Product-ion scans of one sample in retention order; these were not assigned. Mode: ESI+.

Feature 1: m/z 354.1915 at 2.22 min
354.1917   10000
190.1219   7896
324.0908   729
54.9580   528

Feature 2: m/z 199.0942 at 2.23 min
74.0967   10000
199.0939   5557
100.0755   2573
54.9556   452
52.8936   438

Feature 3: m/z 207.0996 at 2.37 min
84.9597   10000
143.9968   3091
102.9702   2273
125.9863   1437
149.0592   547
207.0988   533
120.9808   526
134.0960   299
58.0654   246
56.0626   197

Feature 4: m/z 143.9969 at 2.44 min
84.9597   10000
122.0191   9810
120.0235   8213
97.0075   3171
102.9702   2571
120.9808   1220
60.9583   667
78.9974   602
102.0133   538
56.9654   239
88.0231   157
98.0967   148
121.9666   140
79.0181   112
121.0281   110
71.9524   108

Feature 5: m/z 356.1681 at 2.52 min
356.1700   10000
81.7318   271
73.2200   261
169.4182   252
132.8122   250
122.3540   249
199.3906   235
102.6010   227
79.1061   211

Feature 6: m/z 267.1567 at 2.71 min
267.1560   10000
225.9684   6509
117.0572   1982
143.0729   1440
224.9741   402
137.0168   276
132.0302   260
118.0597   256
175.0435   246
70.0590   235

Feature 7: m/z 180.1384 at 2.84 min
56.9653   10000
180.1381   9165
97.9913   4380
116.0019   4163
134.0124   2571
116.9719   1663
123.0676   709
140.0680   569
139.9875   517
152.0224   252
113.9635   184
163.1113   163
156.9704   161
135.0072   152
148.9620   146
72.9373   132
106.1287   130
166.0786   120
78.9014   113

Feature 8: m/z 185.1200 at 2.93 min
84.9597   10000
102.9699   1997
162.0069   1240
143.9968   627
120.9806   576
120.9649   272

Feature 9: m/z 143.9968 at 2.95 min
122.0191   10000
84.9597   8936
120.0235   7935
97.0075   3630
102.9701   2222
79.0180   1172
120.9811   958
88.0231   791
60.9580   714
78.9971   541
56.9652   435
102.0129   228
121.9658   225
70.0126   175
104.0088   174
138.9915   172
121.0270   166
140.0299   156
71.9520   137
77.8890   101

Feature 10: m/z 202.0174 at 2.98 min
197.0121   10000
56.9652   2277
174.0911   760
58.0525   507

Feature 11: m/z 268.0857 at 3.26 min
245.0692   10000
263.0795   4309
227.0602   4028
169.0469   1177
200.0454   670
185.0779   625
105.0342   518
98.0952   464
50.9315   445

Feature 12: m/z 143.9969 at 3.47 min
122.0191   10000
84.9598   8086
120.0236   5620
97.0076   2903
102.9703   1643
60.9581   808
120.9807   776
88.0231   536
78.9971   528
79.0180   492
102.0130   459
56.9653   427
121.9658   274
121.0272   179
104.0085   157
99.9674   102

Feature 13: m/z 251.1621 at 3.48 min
251.1609   10000
229.0740   481
89.0597   348
193.2239   340
108.0823   252

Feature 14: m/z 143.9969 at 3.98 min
122.0192   10000
84.9597   6938
120.0235   5742
97.0076   2690
79.0181   2162
88.0232   1578
102.9703   1348
60.9580   946
120.9807   803
121.9660   773
56.9652   277
78.9972   265
102.0130   223
104.0086   172
61.0213   143
98.0963   136
121.0274   133
82.0876   131
103.8502   128
99.0424   124
78.9928   123

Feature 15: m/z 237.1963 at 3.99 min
69.0450   10000
237.1968   5464

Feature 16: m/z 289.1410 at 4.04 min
289.1410   10000
90.9767   4336
242.9057   1017
160.0217   807
247.0932   684
206.9293   584
53.0307   478
72.9112   465

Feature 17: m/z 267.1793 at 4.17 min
267.1787   10000
207.1470   2203
83.0217   1592
225.1119   307
244.9093   193
203.9710   188

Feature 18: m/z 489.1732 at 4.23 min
443.1414   10000
425.1306   3840
172.9430   2566
190.9529   2468
407.1208   1890
213.9694   1160
345.1720   1121
327.1606   1030
154.9326   565
444.1465   542
363.1850   508
466.1595   468
229.0868   419
468.2353   366
195.9585   311
112.0756   288
153.8860   269
57.9922   247
56.9650   242

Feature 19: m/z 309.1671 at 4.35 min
309.1684   10000
262.1911   3577

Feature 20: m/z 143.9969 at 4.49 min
122.0192   10000
84.9598   6914
79.0181   4902
120.0236   4834
88.0232   3645
121.9661   3352
97.0077   2377
102.9702   1458
60.9581   1187
120.9806   904
62.9294   792
56.9652   745
103.9556   294
70.0129   198
129.0704   191
98.0964   187
78.9972   178
62.9327   114

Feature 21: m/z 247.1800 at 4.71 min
124.0869   10000
247.1791   4639
225.0430   908

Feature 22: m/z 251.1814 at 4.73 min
251.1808   10000
232.2060   945
95.0854   513
111.9014   480
81.0699   427
67.9808   414
62.9042   359

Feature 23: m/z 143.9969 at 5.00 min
121.9661   10000
122.0192   9668
84.9598   6172
79.0180   5884
88.0232   3276
120.0235   2866
62.9294   2164
97.0075   1969
102.9701   1609
60.9581   1273
56.9652   964
103.9553   839
120.9650   776
70.0128   762
120.9809   736
97.0284   246
102.0130   202
78.9974   198
98.0966   184
71.9522   173
102.0330   172
120.9111   170

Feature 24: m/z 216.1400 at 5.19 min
216.1385   10000
151.9376   6182
133.9272   2408
80.9480   463
157.0259   385
92.9004   359
62.9035   343
96.8872   338
61.9276   323

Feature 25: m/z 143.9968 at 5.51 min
121.9661   10000
122.0192   7012
84.9599   4460
79.0180   4277
88.0231   2228
120.0234   1882
62.9295   1719
60.9581   1295
97.0077   1268
103.9554   1053
102.9703   1009
120.9808   716
70.0128   693
120.9649   678
56.9653   260
103.0542   204
67.0553   153
80.9103   134

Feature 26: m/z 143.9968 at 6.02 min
79.0180   10000
121.9661   8120
88.0232   5376
84.9598   4077
122.0193   3542
60.9582   1426
56.9652   1230
70.0129   1205
120.0236   1161
62.9294   1127
97.0079   810
102.9701   807
103.9555   782
120.9810   349
120.9649   270
98.0961   219
81.0144   215

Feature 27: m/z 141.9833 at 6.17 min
118.9674   10000
79.0180   8335
88.0232   6880
60.9581   2145
59.9307   1763
70.0129   1510
72.9374   1127
56.9652   1113
58.9611   990
75.1000   630
120.0235   576
113.9638   574
131.9742   496
90.9475   399
56.9426   389
60.0448   372
100.9568   341
59.9279   253
106.9427   238
121.8331   227

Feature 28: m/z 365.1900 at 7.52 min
319.1562   10000
301.1458   9331
299.1296   3225
281.1194   2766
279.1036   1799
302.1486   868
283.1353   563
347.2952   529
320.1585   509
313.9143   457
123.0797   446
263.0934   443
50.8994   364
66.0299   354

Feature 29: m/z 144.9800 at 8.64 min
121.9661   10000
62.9294   2070
103.9556   1004
144.9819   430
80.9397   140

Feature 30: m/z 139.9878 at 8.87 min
116.9718   10000
74.0967   5757
57.9352   1841
98.9613   814
72.9374   791
113.9637   618
114.0888   524
139.9879   380
98.0710   301
90.9478   280
131.9740   225
56.9426   212
122.0711   172

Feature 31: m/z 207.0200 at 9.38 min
115.9640   10000
133.9744   3325
165.1133   1104
184.0014   1091
156.9902   320
166.0970   314
83.0605   298
165.9908   270
116.9715   244
116.0529   239
124.0863   218
127.9967   202
113.9639   195
98.0731   172

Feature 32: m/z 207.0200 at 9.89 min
115.9640   10000
133.9745   3911
184.0015   1169
156.9907   591
165.9910   583
116.9716   552
84.9456   151

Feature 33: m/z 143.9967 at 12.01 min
121.9661   10000
84.9597   9170
79.0180   8169
88.0232   5171
122.0191   4517
102.9702   2469
62.9294   1793
120.9649   1769
60.9580   1742
70.0128   1367
120.0236   1218
56.9652   1188
103.9555   991
120.9806   831
97.0076   711
61.9281   306
97.0283   240
119.9685   231
134.0123   219
81.0145   211
116.9716   207
98.0964   201

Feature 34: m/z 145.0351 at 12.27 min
122.0191   10000
121.9661   2253
84.9597   1236
97.0075   1087
62.9294   424
102.9700   276
120.9808   209
78.9971   193
145.0350   183
103.9554   177
104.0085   176

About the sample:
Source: Homo sapiens
Mass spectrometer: Q Exactive
This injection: extract: methanol-water (4:1); clinical group: sleep deprivation; time: Visit1; material: blood plasma; sampling clock time: 17:20; method: C18 positive mode Q Exactive
Study: ONR Primary - Human-Plasma
